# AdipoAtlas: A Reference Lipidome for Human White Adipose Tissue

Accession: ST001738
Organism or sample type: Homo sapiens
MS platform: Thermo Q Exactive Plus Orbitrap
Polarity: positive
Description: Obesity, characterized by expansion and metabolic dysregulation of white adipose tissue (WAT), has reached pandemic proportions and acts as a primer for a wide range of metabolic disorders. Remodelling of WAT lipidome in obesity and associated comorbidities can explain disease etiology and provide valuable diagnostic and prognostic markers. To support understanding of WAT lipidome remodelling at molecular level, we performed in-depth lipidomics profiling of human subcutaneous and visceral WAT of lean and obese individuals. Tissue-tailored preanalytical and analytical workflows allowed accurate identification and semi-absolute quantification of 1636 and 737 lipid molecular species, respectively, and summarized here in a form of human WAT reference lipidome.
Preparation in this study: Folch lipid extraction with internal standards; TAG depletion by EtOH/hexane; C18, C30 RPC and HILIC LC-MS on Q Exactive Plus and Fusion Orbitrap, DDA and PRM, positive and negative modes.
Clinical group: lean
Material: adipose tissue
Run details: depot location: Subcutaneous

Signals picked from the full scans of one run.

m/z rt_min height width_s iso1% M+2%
146.980 29.19 4.6e6 3 - -
141.000 29.20 8.3e6 2 - -
100.076 29.23 4.6e6 52 - -
226.952 29.23 4.2e6 4 - -
158.027 29.24 3.0e7 19 - -
876.802 29.25 2.6e6 4 - -
159.030 29.28 2.0e6 24 - -
146.980 29.31 4.8e6 3 - -
159.011 29.31 2.5e6 13 - -
214.095 29.31 2.3e6 20 - -
102.128 29.34 1.1e8 3 - -
141.000 29.35 8.6e6 5 - -
979.809 29.36 1.9e6 29 78 -
226.952 29.37 4.7e6 21 - -
102.128 29.43 1.1e8 3 - -
141.000 29.43 8.9e6 6 - -
146.980 29.43 4.9e6 7 - -
149.023 29.43 3.7e6 4 - -
103.956 29.43 2.9e6 25 - -
214.085 29.50 2.5e6 11 - -
141.000 29.52 8.4e6 4 - -
158.027 29.55 2.8e7 8 7 -
103.956 29.56 3.0e6 12 - -
146.980 29.56 5.0e6 7 - -
214.095 29.58 2.0e6 9 - -
864.838 29.60 2.3e6 12 58 -
869.793 29.60 2.1e6 15 66 -
226.952 29.62 4.3e6 5 - -
158.027 29.63 2.9e7 8 - -
890.853 29.63 2.0e6 14 60 -
141.000 29.63 8.7e6 3 - -
214.085 29.67 2.8e6 19 - -
199.189 29.68 2.3e6 171 8 -
925.819 29.68 1.9e6 16 63 22
920.864 29.69 2.9e6 13 62 -
226.952 29.71 4.3e6 3 - -
215.089 29.71 2.8e6 116 - -
141.001 29.73 8.8e6 7 - -
144.982 29.76 1.2e7 49 - -
159.011 29.78 2.2e6 6 - -
159.011 29.81 2.3e6 4 - -
141.001 29.82 8.5e6 2 - -
146.980 29.84 5.5e6 15 - -
158.027 29.85 2.9e7 5 - -
103.956 29.85 3.1e6 14 - -
214.085 29.86 2.5e6 13 - -
876.802 29.87 2.4e6 4 - -
214.095 29.88 2.1e6 10 - -
159.030 29.91 2.1e6 25 - -
226.952 29.92 4.7e6 15 5 -
141.001 29.96 8.6e6 6 - -
158.027 29.97 2.9e7 5 - -
226.952 29.98 4.6e6 7 - -
159.011 30.00 2.2e6 10 - -
159.011 30.03 2.3e6 4 - -
141.001 30.05 8.8e6 5 - -
214.084 30.05 2.4e6 15 - -
103.132 30.07 8.0e6 3 - -
144.982 30.08 1.2e7 12 - -
146.980 30.08 5.3e6 5 6 -
226.952 30.09 4.9e6 9 - -
149.023 30.09 3.5e6 43 - -
158.027 30.11 2.8e7 9 - -
159.011 30.12 2.0e6 3 - -
214.084 30.14 2.2e6 6 - -
159.011 30.15 1.9e6 2 - -
141.000 30.16 8.6e6 8 - -
146.980 30.16 5.0e6 3 - -
214.095 30.16 2.6e6 19 10 -
214.086 30.17 2.8e6 3 - -
158.027 30.18 2.9e7 4 7 -
149.023 30.18 3.5e6 3 - -
146.980 30.20 5.2e6 3 - -
158.027 30.22 2.9e7 6 - -
214.095 30.22 2.2e6 16 - -
146.980 30.23 5.1e6 3 - -
159.011 30.24 2.5e6 6 - -
177.055 30.29 2.2e6 32 - -
149.023 30.32 3.7e6 17 - -
144.982 30.33 1.2e7 4 - -
141.001 30.33 8.8e6 7 - -
226.952 30.33 4.5e6 6 - -
146.980 30.35 5.3e6 4 - -
159.011 30.38 1.9e6 4 - -
141.000 30.39 9.1e6 3 8 -
158.027 30.39 2.9e7 16 - -
214.084 30.42 2.4e6 19 - -
981.825 30.43 3.5e6 36 - -
1007.840 30.44 2.8e6 16 70 31
159.011 30.45 2.4e6 4 - -
226.952 30.46 4.4e6 9 - -
214.085 30.47 2.5e6 17 - -
960.895 30.48 8.4e6 29 68 26
965.851 30.48 4.6e6 33 67 -
991.866 30.48 3.8e6 15 69 -
986.911 30.49 6.6e6 13 73 26
159.011 30.49 2.2e6 5 - -
982.828 30.50 2.4e6 36 - -
149.023 30.51 3.0e6 3 - -
146.980 30.52 4.9e6 5 - -
141.000 30.53 8.5e6 7 - -
100.076 30.54 4.2e6 2 - -
226.952 30.55 4.1e6 4 - -
149.023 30.55 3.3e6 3 - -
102.128 30.56 1.1e8 2 - -
158.027 30.57 2.5e7 2 - -
158.027 30.58 2.6e7 3 - -
908.864 30.58 5.4e6 14 65 21
913.819 30.59 2.5e6 14 68 23
159.011 30.59 2.5e6 7 - -
146.980 30.61 5.1e6 5 - -
214.095 30.61 2.3e6 11 10 -
226.952 30.62 4.3e6 7 - -
141.000 30.63 8.7e6 5 - -
214.095 30.64 2.3e6 12 - -
100.076 30.65 4.4e6 9 - -
158.027 30.66 2.8e7 7 6 -
214.084 30.66 2.7e6 18 - -
934.880 30.69 1.2e7 15 64 21
939.835 30.69 5.6e6 18 66 -
955.809 30.69 4.2e6 19 61 -
159.011 30.69 2.4e6 4 - -
103.956 30.71 2.9e6 5 - -
159.011 30.73 1.9e6 6 - -
141.001 30.75 8.7e6 5 - -
158.027 30.78 2.9e7 10 - -
146.980 30.80 5.0e6 5 - -
144.982 30.81 1.1e7 13 - -
144.982 30.83 1.1e7 3 - -
146.980 30.85 5.5e6 3 - -
214.084 30.85 2.8e6 22 - -
103.956 30.87 3.3e6 24 - -
102.128 30.88 1.1e8 2 - -
141.000 30.88 8.5e6 7 - -
226.952 30.88 4.5e6 7 - -
100.076 30.90 4.4e6 23 - -
144.982 30.91 1.2e7 8 - -
146.980 30.91 5.3e6 6 - -
158.027 30.92 2.9e7 6 - -
159.011 30.95 2.2e6 4 - -
159.030 30.97 2.1e6 47 - -
214.095 30.98 2.2e6 15 - -
146.980 31.00 5.1e6 3 - -
214.095 31.01 2.2e6 9 - -
226.952 31.02 4.5e6 5 - -
102.128 31.04 1.1e8 2 0 -
158.027 31.05 2.8e7 4 - -
144.982 31.05 1.2e7 4 - -
146.980 31.05 5.4e6 6 - -
149.023 31.05 3.6e6 52 - -
141.001 31.07 9.0e6 10 - -
177.055 31.08 2.3e6 63 - -
159.011 31.09 1.9e6 3 - -
144.982 31.10 1.2e7 7 - -
226.952 31.10 4.9e6 6 - -
141.001 31.16 9.3e6 8 - -
146.980 31.17 5.1e6 2 - -
146.980 31.22 5.2e6 6 - -
214.084 31.22 2.4e6 10 - -
158.027 31.23 2.8e7 4 - -
144.982 31.23 1.2e7 6 - -
103.956 31.25 3.2e6 8 - -
214.095 31.25 2.5e6 16 12 -
100.076 31.27 4.3e6 34 - -
146.980 31.32 5.3e6 5 - -
214.095 31.32 2.2e6 33 - -
141.001 31.34 8.9e6 19 - -
158.027 31.35 2.9e7 7 - -
226.952 31.35 4.7e6 21 - -
102.128 31.35 1.1e8 2 - -
146.980 31.40 5.3e6 2 - -
159.011 31.40 2.1e6 13 - -
158.027 31.43 2.8e7 5 - -
144.982 31.44 1.2e7 15 - -
103.956 31.46 3.1e6 8 - -
159.011 31.51 2.5e6 6 - -
158.027 31.54 2.9e7 6 - -
214.085 31.54 2.3e6 16 - -
103.956 31.56 3.4e6 17 3 44
158.027 31.61 3.0e7 6 - -
214.084 31.62 2.4e6 9 - -
226.952 31.64 4.7e6 11 - -
144.982 31.65 1.2e7 5 - -
159.011 31.65 2.2e6 4 - -
146.980 31.66 5.6e6 3 - -
141.001 31.67 8.7e6 9 - -
158.027 31.70 2.9e7 6 - -
177.055 31.70 2.2e6 22 - -
146.980 31.71 5.5e6 3 - -
159.011 31.72 2.1e6 2 - -
149.023 31.75 3.6e6 17 - -
214.084 31.75 2.8e6 9 - -
102.128 31.77 1.1e8 3 - -
158.027 31.78 2.9e7 4 - -
146.980 31.78 5.7e6 5 - -
103.956 31.78 3.0e6 3 - -
214.086 31.78 2.8e6 2 - -
216.096 31.78 2.2e6 728 - -
141.001 31.82 8.3e6 3 - -
214.084 31.82 2.3e6 8 - -
